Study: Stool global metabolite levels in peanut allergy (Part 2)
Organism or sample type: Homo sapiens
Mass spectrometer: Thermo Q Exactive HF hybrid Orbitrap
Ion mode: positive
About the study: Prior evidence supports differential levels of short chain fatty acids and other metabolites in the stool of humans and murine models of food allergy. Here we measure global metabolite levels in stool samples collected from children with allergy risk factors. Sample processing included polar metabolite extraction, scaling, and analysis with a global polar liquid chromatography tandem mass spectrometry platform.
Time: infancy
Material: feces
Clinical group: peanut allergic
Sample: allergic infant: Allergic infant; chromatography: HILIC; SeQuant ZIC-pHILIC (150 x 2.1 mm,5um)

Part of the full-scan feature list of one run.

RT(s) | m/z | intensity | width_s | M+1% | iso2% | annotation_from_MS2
9 | 235.181 | 2.1e7 | 8 | 13 | - | C14H23N2O+
9 | 83.061 | 1.9e6 | 10 | - | - |
9 | 173.129 | 1.0e6 | 6 | 4 | - |
9 | 105.043 | 9.4e5 | 4 | - | - |
9 | 128.107 | 9.3e5 | 9 | - | - |
12 | 114.092 | 2.5e6 | 155 | 2 | - |
12 | 100.076 | 1.9e6 | 21 | 2 | - |
58 | 80.050 | 4.5e6 | 205 | 6 | - |
58 | 152.128 | 2.2e6 | 149 | - | - |
58 | 135.102 | 1.9e6 | 152 | - | - |
136 | 128.954 | 2.2e6 | 152 | - | - |
153 | 144.982 | 1.3e6 | 158 | 2 | - |
160 | 212.095 | 3.8e6 | 151 | 3 | 1 |
167 | 371.316 | 2.3e6 | 11 | 10 | - |
169 | 388.343 | 1.5e6 | 11 | 8 | - | C22H46NO4+
172 | 174.128 | 2.4e6 | 15 | 7 | - |
176 | 259.191 | 2.3e7 | 14 | 13 | - | C14H27O4+
176 | 276.217 | 6.8e6 | 14 | 6 | - |
176 | 129.055 | 2.4e6 | 12 | 2 | - |
176 | 147.065 | 1.7e6 | 14 | 3 | - |
176 | 111.045 | 1.2e6 | 12 | - | - |
177 | 101.060 | 2.8e6 | 14 | - | - |
177 | 387.180 | 2.0e6 | 13 | 12 | 3 |
177 | 780.401 | 1.9e6 | 18 | 33 | 9 |
179 | 404.207 | 9.0e6 | 14 | 12 | 3 | C22H30NO6+
181 | 294.170 | 1.8e6 | 14 | 8 | - | C16H24NO4+
183 | 288.106 | 2.4e6 | 12 | 7 | 2 | C16H18NO2S+
183 | 232.170 | 1.7e6 | 11 | 9 | - | C15H22NO+
183 | 165.091 | 9.0e5 | 19 | 6 | - |
184 | 116.053 | 2.0e6 | 15 | - | - |
186 | 300.160 | 1.7e7 | 16 | 13 | 1 | C18H22NO3+
186 | 319.191 | 6.3e6 | 11 | 7 | - | C19H27O4+
188 | 199.181 | 2.4e6 | 11 | 7 | - | C11H23N2O+
188 | 203.122 | 1.9e6 | 10 | - | - |
190 | 570.318 | 1.3e7 | 19 | 21 | 2 |
190 | 225.196 | 6.9e6 | 15 | 7 | - | Dicyclohexylurea, C13H24N2O [M+H]+
190 | 229.137 | 3.4e6 | 11 | 5 | - |
190 | 187.127 | 3.3e6 | 11 | - | - |
190 | 272.186 | 2.0e6 | 11 | 6 | - | C14H26NO4+
192 | 194.118 | 1.8e6 | 13 | 7 | - | C11H16NO2+
192 | 473.266 | 9.8e5 | 17 | 21 | - | C26H37N2O6+
195 | 213.160 | 4.2e7 | 13 | 10 | - | C11H21N2O2+
195 | 228.160 | 2.2e6 | 9 | 7 | - | C12H22NO3+
195 | 260.150 | 2.0e6 | 15 | 7 | - |
197 | 171.149 | 3.4e7 | 11 | 8 | - |
197 | 210.113 | 1.3e6 | 13 | 6 | - |
197 | 234.116 | 1.0e6 | 11 | 6 | - |
199 | 439.281 | 1.2e7 | 13 | 10 | 2 | C23H39N2O6+
199 | 342.228 | 1.0e7 | 11 | 8 | 1 |
199 | 262.165 | 6.4e6 | 13 | 6 | - | C12H24NO5+
199 | 164.107 | 8.3e5 | 11 | - | - |
201 | 245.139 | 1.1e7 | 13 | 5 | - |
201 | 411.224 | 9.8e6 | 10 | 8 | - |
201 | 536.335 | 1.8e6 | 17 | 25 | - |
201 | 213.124 | 1.3e6 | 23 | 8 | - |
201 | 175.090 | 1.1e6 | 11 | - | - |
201 | 422.288 | 1.1e6 | 13 | 20 | - |
201 | 482.285 | 9.6e5 | 16 | 26 | - |
203 | 221.075 | 7.0e6 | 12 | 5 | 2 | 2-(4-Morpholinyl)benzothiazole, C11H12N2OS [M+H]+
203 | 211.144 | 2.5e6 | 10 | - | - |
203 | 360.184 | 1.7e6 | 10 | 12 | - |
203 | 408.221 | 1.1e6 | 16 | 13 | - | C18H34NO9+
203 | 354.203 | 1.0e6 | 12 | 14 | - |
203 | 482.288 | 1.0e6 | 14 | 25 | - |
205 | 212.128 | 1.2e7 | 10 | 6 | - |
205 | 425.265 | 6.8e6 | 12 | 12 | 1 | C22H37N2O6+
205 | 408.224 | 1.1e6 | 14 | 14 | - | C18H34NO9+
205 | 314.208 | 9.2e5 | 10 | 12 | - |
207 | 591.318 | 1.8e7 | 14 | 20 | 3 |
207 | 424.306 | 1.6e7 | 12 | 13 | - |
207 | 328.212 | 1.1e7 | 10 | 6 | - | C17H30NO5+
207 | 220.100 | 6.2e6 | 8 | - | - |
207 | 229.101 | 3.8e6 | 8 | - | - |
207 | 245.186 | 3.2e6 | 10 | 7 | - |
207 | 197.129 | 2.9e6 | 8 | - | - |
207 | 157.134 | 1.8e6 | 10 | - | - |
207 | 159.113 | 1.2e6 | 8 | - | - | C7H15N2O2+
209 | 201.160 | 4.3e6 | 8 | 6 | - | C10H20N2O2 [M+H]+
209 | 289.139 | 1.4e6 | 13 | - | - |
209 | 407.279 | 9.5e5 | 12 | 22 | - |
209 | 344.228 | 8.7e5 | 8 | - | - |
211 | 439.255 | 1.2e7 | 11 | 10 | 2 |
211 | 319.165 | 3.5e6 | 10 | 10 | - | C17H23N2O4+
211 | 300.202 | 1.5e6 | 8 | - | - |
211 | 180.102 | 1.4e6 | 9 | - | - |
213 | 570.276 | 6.3e7 | 15 | 18 | 2 | C24H44NO14+
213 | 373.186 | 2.6e7 | 17 | 11 | 1 | C18H29O8+
213 | 326.196 | 1.8e7 | 8 | 10 | - |
213 | 426.321 | 9.1e6 | 17 | 15 | 2 | cholic acid, C24H40O5 [M+NH4]+
213 | 357.238 | 5.9e6 | 10 | 11 | - | C18H33N2O5+
213 | 383.218 | 5.7e6 | 10 | 13 | - | C19H31N2O6+
213 | 229.144 | 4.7e6 | 8 | 8 | - |
213 | 211.133 | 3.0e6 | 10 | - | - |
213 | 300.181 | 1.8e6 | 10 | - | - |
213 | 193.122 | 1.7e6 | 12 | 12 | - |
213 | 256.175 | 1.7e6 | 8 | 8 | - |
213 | 231.170 | 1.6e6 | 17 | - | - |
213 | 390.212 | 1.2e6 | 17 | 19 | - |
213 | 454.254 | 1.1e6 | 10 | 22 | - |
213 | 397.232 | 1.1e6 | 11 | 18 | - |
215 | 187.144 | 1.4e7 | 21 | - | - | N-(5-acetamidopentyl)acetamide, C9H18N2O2 [M+H]+
215 | 286.165 | 3.0e6 | 11 | 9 | - |
215 | 366.202 | 1.3e6 | 10 | 10 | - |
215 | 330.191 | 1.1e6 | 10 | - | - |
215 | 316.175 | 1.0e6 | 15 | 15 | - |
217 | 635.340 | 1.3e8 | 15 | 32 | 3 |
217 | 652.366 | 2.1e7 | 14 | 21 | 3 | C30H50N7O9+
217 | 523.248 | 8.8e5 | 30 | 17 | - |
219 | 534.292 | 1.1e8 | 21 | 26 | 2 | C26H40N5O7+
219 | 551.319 | 6.1e6 | 17 | 22 | 5 |
219 | 522.245 | 3.7e6 | 21 | 20 | 4 |
221 | 437.239 | 1.8e6 | 26 | 17 | - | C21H33N4O6+
223 | 397.208 | 3.7e7 | 59 | 10 | 1 | C18H29N4O6+
223 | 414.234 | 1.6e6 | 24 | 19 | - |
225 | 268.165 | 1.9e7 | 27 | 7 | 1 | C13H22N3O3+
228 | 340.187 | 7.6e6 | 50 | 8 | 2 |
228 | 195.123 | 9.5e5 | 22 | - | - |
228 | 339.202 | 8.5e5 | 76 | 25 | - |
230 | 261.123 | 9.6e6 | 18 | 8 | 1 | cyclo(tyrosyl-prolyl), C14H16N2O3 [M+H]+
230 | 114.092 | 5.6e6 | 13 | 3 | - |
230 | 174.113 | 1.2e6 | 44 | 10 | - |
236 | 173.129 | 4.1e6 | 25 | 5 | - | N-(4-acetamidobutyl)acetamide, C8H16N2O2 [M+H]+
236 | 198.058 | 1.0e6 | 43 | 12 | - |
237 | 254.150 | 9.0e7 | 34 | 12 | - | C12H20N3O3+
239 | 167.994 | 1.2e6 | 13 | 6 | 9 |
241 | 243.134 | 5.0e6 | 50 | 8 | - | C11H19N2O4+
241 | 556.274 | 8.4e5 | 54 | - | - |
244 | 169.097 | 1.8e6 | 20 | 7 | - |
247 | 212.095 | 2.3e6 | 43 | - | - |
248 | 100.076 | 7.1e6 | 18 | 3 | - |
248 | 263.139 | 2.1e6 | 55 | - | - |
248 | 488.260 | 2.1e6 | 35 | - | - |
248 | 571.279 | 1.8e6 | 20 | - | - |
248 | 264.144 | 1.3e6 | 31 | 9 | - | C11H22NO6+
248 | 556.273 | 9.2e5 | 37 | 30 | - |
250 | 152.128 | 8.8e5 | 44 | - | - |
252 | 192.069 | 8.9e6 | 36 | - | - | C7H14NO3S+
253 | 657.321 | 1.7e6 | 63 | - | - |
253 | 571.280 | 1.2e6 | 15 | - | - |
260 | 199.108 | 2.6e6 | 23 | 7 | - |
262 | 86.061 | 5.1e6 | 17 | 2 | - |
263 | 118.087 | 2.1e6 | 18 | - | - |
263 | 190.050 | 1.9e6 | 30 | 9 | - |
263 | 637.346 | 1.4e6 | 51 | - | - | C29H46FN8O7+
265 | 245.095 | 4.6e6 | 28 | 6 | 4 |
267 | 131.082 | 2.6e6 | 16 | - | - |
267 | 160.097 | 9.0e5 | 43 | - | - |
268 | 536.300 | 8.6e5 | 36 | 22 | - |
270 | 551.318 | 1.7e6 | 26 | - | - |
271 | 89.071 | 2.0e6 | 15 | - | - |
271 | 398.212 | 1.7e6 | 13 | 13 | - |
271 | 637.348 | 1.1e6 | 12 | 19 | - | C29H46FN8O7+
273 | 551.321 | 1.4e6 | 20 | - | - |
273 | 869.451 | 1.1e6 | 20 | - | - |
273 | 358.144 | 8.4e5 | 76 | 20 | - |
275 | 340.187 | 2.2e6 | 12 | 18 | - |
275 | 228.134 | 1.0e6 | 26 | 10 | - |
280 | 768.403 | 2.6e6 | 22 | 42 | 13 |
283 | 237.125 | 3.6e6 | 28 | - | - |
283 | 235.185 | 3.3e6 | 23 | - | - |
283 | 340.188 | 1.2e6 | 8 | - | - |
285 | 235.054 | 3.6e6 | 28 | - | - |
286 | 110.071 | 9.0e5 | 30 | - | - |
288 | 97.040 | 1.5e6 | 13 | - | - |
290 | 235.119 | 9.5e8 | 33 | 12 | - |
290 | 236.117 | 5.8e6 | 36 | - | - |
290 | 339.203 | 9.8e5 | 34 | - | - |
291 | 235.053 | 3.3e6 | 8 | 15 | - |
291 | 235.182 | 2.5e6 | 16 | 20 | - |
291 | 460.229 | 2.1e6 | 20 | 25 | - |
295 | 154.098 | 4.9e6 | 23 | 6 | - | N-Acetylhistamine, C7H11N3O [M+H]+
296 | 488.259 | 2.6e6 | 46 | - | - |
296 | 210.095 | 8.6e5 | 23 | - | - |
298 | 226.119 | 1.3e8 | 30 | 9 | - |
298 | 209.092 | 1.5e7 | 27 | 4 | - |
299 | 373.186 | 2.7e6 | 32 | - | - | C18H29O8+
299 | 127.050 | 2.2e6 | 15 | - | - |
299 | 248.100 | 9.6e5 | 27 | - | - |
301 | 732.328 | 5.6e6 | 76 | 29 | 8 | C30H54NO19+
301 | 69.045 | 2.4e6 | 13 | - | - |
301 | 326.170 | 1.1e6 | 55 | - | - |
303 | 250.128 | 1.2e7 | 18 | 6 | - |
303 | 123.048 | 3.2e6 | 17 | - | - | C4H11O2S+
303 | 235.183 | 1.7e6 | 12 | - | - |
303 | 204.087 | 1.6e6 | 20 | 9 | - |
303 | 351.167 | 1.0e6 | 33 | 25 | - |
304 | 153.066 | 2.2e6 | 18 | 6 | - |
304 | 351.165 | 1.1e6 | 25 | 16 | - |
304 | 185.092 | 9.5e5 | 28 | - | - |
304 | 277.127 | 9.5e5 | 10 | - | - |
304 | 145.134 | 8.3e5 | 10 | - | - |
306 | 270.145 | 9.4e5 | 31 | 21 | - | C12H20N3O4+
310 | 229.118 | 6.1e7 | 36 | 8 | - |
310 | 238.118 | 3.7e7 | 27 | 7 | - |
311 | 195.113 | 1.6e6 | 23 | 9 | - |
313 | 255.145 | 1.4e8 | 27 | 11 | - | C11H19N4O3+
313 | 140.082 | 2.2e6 | 17 | - | - |
313 | 246.145 | 1.9e6 | 30 | - | - |
313 | 270.144 | 1.2e6 | 38 | - | - | C12H20N3O4+
313 | 358.141 | 9.7e5 | 79 | - | - |
314 | 277.127 | 1.2e6 | 16 | 10 | - |
318 | 151.062 | 2.4e6 | 15 | 3 | - |
320 | 474.246 | 1.4e6 | 27 | 26 | - |
320 | 227.139 | 8.8e5 | 51 | - | - |
321 | 233.104 | 1.5e6 | 28 | - | - |
321 | 213.100 | 1.0e6 | 20 | - | - |
323 | 212.103 | 1.7e8 | 23 | 9 | - |
323 | 251.114 | 4.2e6 | 23 | 7 | - | C11H15N4O3+
324 | 195.077 | 3.0e7 | 23 | 6 | - |
324 | 203.139 | 2.9e6 | 32 | 8 | - |
324 | 326.209 | 1.1e6 | 46 | 20 | - |
328 | 233.150 | 1.5e6 | 33 | - | - |
328 | 234.085 | 1.4e6 | 21 | - | - |
328 | 326.206 | 8.7e5 | 73 | - | - |
329 | 229.155 | 1.8e7 | 44 | - | - |
331 | 124.040 | 3.6e7 | 24 | 3 | - |
333 | 88.076 | 9.5e5 | 21 | - | - |
334 | 438.198 | 2.2e6 | 16 | 19 | - |
336 | 330.166 | 8.4e5 | 41 | 18 | - |
337 | 113.071 | 2.1e7 | 19 | 2 | - |
337 | 230.158 | 1.2e6 | 39 | 3 | - |
344 | 505.228 | 9.5e5 | 21 | 24 | - |
346 | 209.092 | 1.0e7 | 31 | 6 | - |
346 | 279.134 | 3.5e6 | 35 | 9 | - | tyrosyl-proline, C14H18N2O4 [M+H]+
346 | 241.118 | 2.6e6 | 33 | 10 | - | C11H17N2O4+
346 | 441.236 | 1.6e6 | 16 | 24 | - |
346 | 227.164 | 1.4e6 | 16 | - | - |
347 | 488.260 | 1.6e7 | 47 | 11 | 2 |
347 | 475.179 | 2.1e6 | 29 | 23 | 5 | C20H28N4NaO8+
347 | 505.232 | 8.4e5 | 23 | 31 | - |
349 | 247.144 | 9.0e5 | 21 | - | - |
350 | 113.035 | 2.9e6 | 15 | - | - |
350 | 227.042 | 1.3e6 | 13 | - | - |
352 | 88.076 | 1.9e6 | 15 | - | - |
352 | 227.166 | 1.4e6 | 10 | 12 | - |
354 | 249.085 | 2.7e6 | 34 | - | - |
354 | 190.108 | 2.3e6 | 33 | - | - | C8H16NO4+
356 | 441.234 | 2.0e6 | 46 | - | - |
357 | 227.103 | 3.5e8 | 75 | 12 | - |
357 | 453.198 | 6.8e7 | 34 | 15 | 1 | C20H29N4O8+
357 | 489.264 | 1.7e6 | 38 | - | - |
357 | 152.128 | 8.6e5 | 23 | - | - |
361 | 244.129 | 6.8e6 | 30 | 5 | - | C10H18N3O4+
361 | 227.164 | 1.3e6 | 16 | - | - |
361 | 223.119 | 1.2e6 | 17 | - | - | C10H15N4O2+
362 | 268.129 | 1.5e6 | 34 | 11 | - | C12H18N3O4+
362 | 228.101 | 1.1e6 | 46 | - | - |
364 | 209.104 | 9.7e5 | 20 | 10 | - |
365 | 489.265 | 1.1e6 | 11 | - | - |
365 | 173.092 | 1.0e6 | 22 | - | - |
370 | 894.380 | 1.6e6 | 51 | 43 | 16 |
371 | 158.081 | 5.2e6 | 31 | - | - |
371 | 213.087 | 2.6e6 | 23 | - | - |
371 | 128.071 | 1.0e6 | 29 | - | - | C6H10NO2+
374 | 186.113 | 7.8e6 | 23 | 5 | - | C9H16NO3+
374 | 300.156 | 9.3e5 | 16 | - | - |
376 | 99.056 | 5.0e6 | 15 | 3 | - |
377 | 219.134 | 2.5e6 | 42 | - | - | C9H19N2O4+
377 | 167.045 | 1.8e6 | 17 | 6 | - |
377 | 264.144 | 1.7e6 | 35 | 11 | - | C11H22NO6+
379 | 220.118 | 3.4e7 | 25 | - | - |
379 | 200.103 | 4.4e6 | 16 | 5 | 5 | C8H14N3O3+
379 | 135.102 | 1.1e6 | 41 | - | - |
379 | 260.160 | 9.8e5 | 18 | 11 | - | C11H22N3O4+
382 | 174.076 | 4.5e6 | 19 | 4 | 4 |
382 | 260.161 | 9.8e5 | 26 | 11 | - | C11H22N3O4+
384 | 221.122 | 2.5e6 | 22 | - | - |
384 | 216.143 | 1.2e6 | 29 | - | - |
384 | 441.236 | 1.2e6 | 21 | - | - |
384 | 137.046 | 8.4e5 | 6 | - | - |
385 | 136.062 | 1.4e7 | 18 | 2 | - |
389 | 215.139 | 2.0e7 | 37 | - | - |
390 | 177.102 | 3.6e6 | 16 | 6 | - |
390 | 188.092 | 1.0e6 | 38 | 10 | - |
393 | 137.046 | 3.6e6 | 15 | 3 | - |
393 | 433.238 | 1.5e6 | 13 | 19 | - | C20H37N2O6S+
393 | 176.092 | 1.2e6 | 37 | - | - |
395 | 554.246 | 5.4e6 | 29 | 15 | 4 |
395 | 132.066 | 3.1e6 | 21 | - | - |
396 | 433.235 | 1.3e6 | 29 | 21 | - | C20H37N2O6S+
396 | 86.061 | 1.2e6 | 21 | - | - |
398 | 166.073 | 1.3e6 | 18 | - | - |
398 | 555.247 | 8.7e5 | 37 | 26 | - |
400 | 328.150 | 7.9e7 | 35 | 13 | - |
400 | 364.161 | 3.6e6 | 27 | 10 | - | Pglu-his-pro, C16H21N5O5 [M+H]+
400 | 74.061 | 3.0e6 | 12 | - | - |
401 | 345.176 | 1.9e6 | 24 | 11 | 5 | C14H25N4O6+
403 | 114.067 | 2.1e7 | 18 | 2 | 26 |
405 | 189.124 | 6.9e6 | 29 | 4 | - |
405 | 146.081 | 3.8e6 | 23 | 5 | - |
405 | 474.245 | 2.6e6 | 37 | - | - |
405 | 226.083 | 1.6e6 | 16 | - | - |
405 | 270.134 | 1.1e6 | 11 | 12 | - | C13H20NO5+
407 | 294.154 | 1.8e6 | 22 | 11 | - |
407 | 185.111 | 9.9e5 | 14 | - | - |
410 | 208.064 | 1.0e7 | 27 | - | - |
410 | 510.218 | 1.5e6 | 47 | - | - |
411 | 301.151 | 6.0e6 | 34 | - | - | C12H21N4O5+
414 | 294.155 | 9.4e5 | 13 | - | - |
414 | 241.154 | 8.8e5 | 22 | - | - |
416 | 201.087 | 1.9e7 | 30 | - | - | C8H13N2O4+
416 | 510.222 | 1.5e6 | 38 | - | - |
416 | 144.066 | 1.1e6 | 27 | - | - |
419 | 284.124 | 3.1e7 | 45 | 5 | - |
419 | 493.230 | 2.6e6 | 14 | 26 | 6 | C23H33N4O8+
419 | 166.126 | 1.3e6 | 5 | - | - |
419 | 352.125 | 1.0e6 | 18 | - | - |
420 | 115.087 | 3.5e6 | 13 | 4 | - | C5H11N2O+
420 | 166.047 | 1.2e6 | 21 | 13 | - |
422 | 166.086 | 3.0e8 | 21 | 11 | - |
422 | 120.081 | 4.5e7 | 19 | 6 | - |
422 | 392.181 | 3.4e7 | 19 | 6 | 1 |
422 | 449.202 | 2.8e6 | 18 | 18 | 5 | C21H29N4O7+
422 | 393.183 | 2.6e6 | 19 | 13 | - |
422 | 103.055 | 1.9e6 | 16 | 3 | - |
422 | 407.219 | 1.0e6 | 23 | 19 | - |
422 | 407.222 | 9.4e5 | 24 | 21 | - |
424 | 176.114 | 1.4e7 | 19 | - | - |
424 | 171.113 | 9.4e5 | 24 | 14 | - |
427 | 302.125 | 4.7e6 | 15 | 9 | - | C14H16N5O3+
428 | 285.127 | 1.4e6 | 16 | - | - |
428 | 474.247 | 1.4e6 | 8 | - | - |
430 | 137.046 | 1.4e8 | 21 | 5 | - |
432 | 162.076 | 1.5e6 | 29 | - | - |
432 | 352.122 | 1.2e6 | 34 | 12 | - |
432 | 138.043 | 1.1e6 | 18 | - | - |
433 | 250.128 | 1.7e6 | 25 | 9 | - | C10H20NO6+
433 | 190.107 | 1.4e6 | 33 | 9 | - | C8H16NO4+
440 | 112.051 | 5.8e6 | 14 | - | - |
440 | 443.213 | 5.0e6 | 50 | 14 | 3 |
440 | 228.099 | 2.5e6 | 14 | 7 | 5 |
441 | 212.095 | 6.3e6 | 102 | - | - |
441 | 218.122 | 2.2e6 | 30 | - | - |
445 | 214.127 | 3.1e6 | 20 | 2 | - |
445 | 439.220 | 1.2e6 | 26 | - | - |
446 | 253.129 | 5.3e6 | 18 | 6 | - |
446 | 230.113 | 2.7e6 | 15 | 7 | - |
447 | 172.097 | 4.7e6 | 20 | - | - |
447 | 132.129 | 1.0e6 | 5 | 18 | - |
447 | 167.037 | 8.4e5 | 20 | - | - |
450 | 132.130 | 1.4e6 | 8 | 13 | - |
451 | 135.102 | 1.0e6 | 69 | - | - |
453 | 231.098 | 2.5e7 | 29 | 4 | - |
455 | 362.193 | 2.3e6 | 14 | 14 | - |
455 | 216.098 | 1.2e6 | 21 | - | - |
456 | 362.190 | 2.5e6 | 15 | 14 | 2 |
456 | 132.075 | 2.2e6 | 16 | 7 | - |
456 | 173.129 | 9.0e5 | 23 | 11 | - |
458 | 133.105 | 3.0e7 | 19 | 2 | - |
460 | 139.119 | 1.2e7 | 19 | - | - |
460 | 268.120 | 1.4e6 | 15 | 14 | - |
460 | 134.106 | 1.4e6 | 17 | - | - |
460 | 87.100 | 1.2e6 | 20 | - | - |
461 | 137.027 | 3.5e7 | 28 | 2 | 2 |
461 | 119.016 | 2.5e6 | 24 | 2 | 2 |
461 | 268.122 | 1.5e6 | 15 | 13 | - |
461 | 500.233 | 1.1e6 | 69 | - | - |
464 | 358.197 | 6.8e7 | 30 | 8 | - |
464 | 413.204 | 9.9e5 | 44 | 22 | - |
464 | 132.128 | 8.7e5 | 11 | - | - |
466 | 339.167 | 1.5e6 | 9 | - | - |
466 | 142.050 | 1.0e6 | 17 | - | - |
467 | 584.290 | 1.8e6 | 12 | 20 | 3 |
467 | 584.295 | 1.6e6 | 12 | 22 | 4 |
467 | 198.088 | 1.4e6 | 9 | 4 | - |
467 | 429.196 | 1.1e6 | 14 | 30 | - |
469 | 453.198 | 7.8e7 | 9 | 11 | 1 |
469 | 228.106 | 4.2e7 | 13 | 2 | 2 |
469 | 244.129 | 9.6e6 | 11 | 4 | - |
469 | 439.217 | 2.0e6 | 42 | 21 | - |
469 | 439.220 | 1.9e6 | 13 | 22 | - |
469 | 339.165 | 1.4e6 | 11 | - | - |
469 | 227.040 | 1.4e6 | 9 | 11 | - |
469 | 475.178 | 1.4e6 | 13 | 26 | - | C20H28N4NaO8+
469 | 413.201 | 1.3e6 | 52 | 17 | - |
469 | 229.107 | 1.0e6 | 13 | - | - |
471 | 443.215 | 3.2e6 | 19 | - | - |
471 | 249.085 | 2.0e6 | 13 | 10 | - |
471 | 141.096 | 1.5e6 | 6 | - | - |
471 | 227.164 | 1.3e6 | 13 | 11 | - |
471 | 355.160 | 1.2e6 | 13 | - | - |
472 | 356.145 | 6.5e6 | 7 | 7 | - |
472 | 367.159 | 1.9e6 | 10 | 20 | - |
472 | 367.163 | 1.6e6 | 7 | 24 | - |
472 | 84.045 | 1.6e6 | 15 | - | - |
472 | 171.077 | 1.5e6 | 8 | - | - | C7H11N2O3+
472 | 267.107 | 1.3e6 | 13 | 14 | - |
472 | 259.093 | 1.2e6 | 8 | - | - |
474 | 141.066 | 5.9e8 | 10 | 7 | - |
474 | 130.050 | 6.1e7 | 10 | 2 | - |
474 | 123.056 | 5.0e7 | 10 | 3 | - |
474 | 148.061 | 9.5e6 | 10 | - | - |
474 | 142.063 | 3.0e6 | 8 | - | - |
474 | 95.061 | 2.3e6 | 8 | - | - |
474 | 267.109 | 1.5e6 | 13 | 12 | - |
474 | 81.045 | 1.1e6 | 8 | - | - |
474 | 259.091 | 9.9e5 | 8 | - | - |
474 | 201.087 | 9.7e5 | 10 | - | - |
474 | 280.138 | 9.4e5 | 15 | - | - |
475 | 141.096 | 2.8e6 | 13 | - | - |
